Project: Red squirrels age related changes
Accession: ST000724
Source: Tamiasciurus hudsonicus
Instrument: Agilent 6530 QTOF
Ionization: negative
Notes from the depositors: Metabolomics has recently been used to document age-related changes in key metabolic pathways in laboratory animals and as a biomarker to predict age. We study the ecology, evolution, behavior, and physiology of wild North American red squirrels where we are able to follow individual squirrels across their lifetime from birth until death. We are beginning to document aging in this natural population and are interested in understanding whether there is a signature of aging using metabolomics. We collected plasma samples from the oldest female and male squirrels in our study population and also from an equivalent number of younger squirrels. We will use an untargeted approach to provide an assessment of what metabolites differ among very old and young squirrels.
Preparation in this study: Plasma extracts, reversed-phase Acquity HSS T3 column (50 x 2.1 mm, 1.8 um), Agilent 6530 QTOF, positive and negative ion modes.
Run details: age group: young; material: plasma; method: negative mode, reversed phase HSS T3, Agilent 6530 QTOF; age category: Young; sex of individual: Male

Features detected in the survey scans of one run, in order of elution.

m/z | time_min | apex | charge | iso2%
401.180 | 18.76 | 4.3e3 | 1 | -
665.390 | 18.76 | 2.4e3 | 1 | 48
391.158 | 18.76 | 2.0e3 | - | -
321.078 | 18.77 | 3.3e3 | 1 | -
134.865 | 18.77 | 1.8e3 | - | -
509.252 | 18.77 | 1.7e3 | - | -
569.280 | 18.78 | 2.1e3 | 1 | -
695.290 | 18.79 | 2.5e3 | 1 | -
491.296 | 18.80 | 2.4e3 | 1 | -
269.176 | 18.80 | 2.1e3 | - | -
513.272 | 18.80 | 4.3e3 | - | -
507.227 | 18.81 | 1.7e3 | - | -
499.289 | 18.82 | 3.4e3 | 1 | -
301.121 | 18.83 | 2.8e3 | - | -
239.165 | 18.84 | 3.2e3 | 1 | -
279.867 | 18.84 | 2.0e3 | - | -
327.217 | 18.85 | 6.6e3 | 1 | -
631.313 | 18.85 | 3.2e3 | 1 | -
343.248 | 18.85 | 2.1e3 | 1 | -
511.258 | 18.86 | 2.5e3 | 1 | -
351.217 | 18.86 | 1.7e3 | 1 | -
627.375 | 18.90 | 1.1e4 | 1 | 10
221.946 | 18.90 | 2.6e3 | - | -
190.928 | 18.90 | 1.9e3 | - | -
501.273 | 18.91 | 1.8e3 | 1 | -
357.190 | 18.92 | 2.6e3 | - | -
413.217 | 18.92 | 1.9e3 | 1 | -
635.343 | 18.93 | 9.2e3 | - | -
213.149 | 18.94 | 6.1e3 | 1 | -
290.118 | 18.94 | 5.4e3 | 1 | -
636.341 | 18.96 | 3.8e3 | - | -
257.175 | 18.96 | 2.0e3 | - | -
637.354 | 18.97 | 3.8e3 | - | -
331.248 | 18.98 | 2.8e3 | 1 | -
611.377 | 18.98 | 1.9e3 | 1 | -
255.160 | 18.99 | 1.2e4 | 1 | -
211.170 | 18.99 | 6.8e3 | 1 | -
646.342 | 18.99 | 4.1e3 | 1 | 13
241.180 | 18.99 | 2.3e3 | 1 | -
651.340 | 19.00 | 4.1e3 | 1 | -
329.233 | 19.00 | 4.8e3 | 1 | -
315.215 | 19.00 | 3.1e3 | 1 | -
164.926 | 19.01 | 2.0e3 | - | -
315.217 | 19.02 | 3.5e3 | 1 | -
266.104 | 19.02 | 2.0e3 | - | -
266.102 | 19.03 | 2.6e3 | - | -
311.221 | 19.03 | 1.7e3 | - | -
639.372 | 19.05 | 4.9e3 | 1 | 12
609.350 | 19.05 | 3.5e3 | - | -
627.287 | 19.06 | 3.4e3 | - | -
531.310 | 19.07 | 1.0e4 | 1 | 45
351.253 | 19.07 | 3.4e3 | 1 | -
134.864 | 19.07 | 1.7e3 | - | -
174.955 | 19.09 | 6.9e3 | - | -
413.219 | 19.09 | 3.5e3 | 1 | -
326.215 | 19.09 | 2.0e3 | - | -
242.946 | 19.09 | 1.7e3 | - | -
439.195 | 19.10 | 3.6e3 | 1 | -
464.301 | 19.11 | 2.3e3 | 1 | -
257.175 | 19.14 | 1.7e3 | - | -
556.323 | 19.15 | 2.3e3 | 1 | -
455.228 | 19.15 | 1.9e3 | - | -
495.261 | 19.15 | 4.0e3 | 1 | -
134.892 | 19.19 | 2.3e3 | - | -
395.207 | 19.20 | 8.3e3 | 1 | -
452.302 | 19.20 | 7.2e3 | 1 | 8
442.274 | 19.20 | 2.3e3 | 1 | 42
102.956 | 19.20 | 1.8e3 | - | -
387.287 | 19.20 | 1.1e4 | 1 | -
377.258 | 19.20 | 2.7e3 | 1 | 38
335.222 | 19.20 | 2.3e3 | 1 | -
610.268 | 19.21 | 2.7e3 | 1 | -
173.926 | 19.22 | 1.7e3 | - | -
657.313 | 19.25 | 4.9e3 | 1 | 11
493.245 | 19.25 | 5.3e3 | 1 | -
499.326 | 19.26 | 2.4e3 | - | -
351.216 | 19.26 | 2.1e3 | 1 | -
633.327 | 19.26 | 2.0e3 | 1 | -
313.235 | 19.27 | 2.0e3 | - | -
429.168 | 19.28 | 3.1e3 | 1 | 35
743.422 | 19.28 | 2.5e3 | 1 | -
239.067 | 19.28 | 2.1e3 | 1 | -
507.185 | 19.28 | 1.9e3 | - | -
475.305 | 19.28 | 1.8e3 | 1 | -
333.206 | 19.28 | 1.7e3 | - | -
439.195 | 19.29 | 9.2e3 | 1 | 6
407.185 | 19.29 | 4.9e3 | 1 | 44
411.199 | 19.29 | 1.7e3 | - | -
389.198 | 19.31 | 1.8e3 | - | -
527.288 | 19.33 | 2.1e3 | 1 | -
419.266 | 19.35 | 3.6e3 | 1 | -
335.224 | 19.35 | 2.0e3 | - | -
445.247 | 19.35 | 4.2e3 | 1 | -
279.158 | 19.35 | 2.0e3 | - | -
541.167 | 19.38 | 2.0e3 | - | -
452.278 | 19.39 | 6.6e3 | 1 | 40
484.289 | 19.39 | 5.6e3 | 1 | -
474.261 | 19.39 | 3.5e3 | - | -
516.228 | 19.39 | 2.2e3 | 1 | 21
433.244 | 19.40 | 6.0e3 | 1 | 9
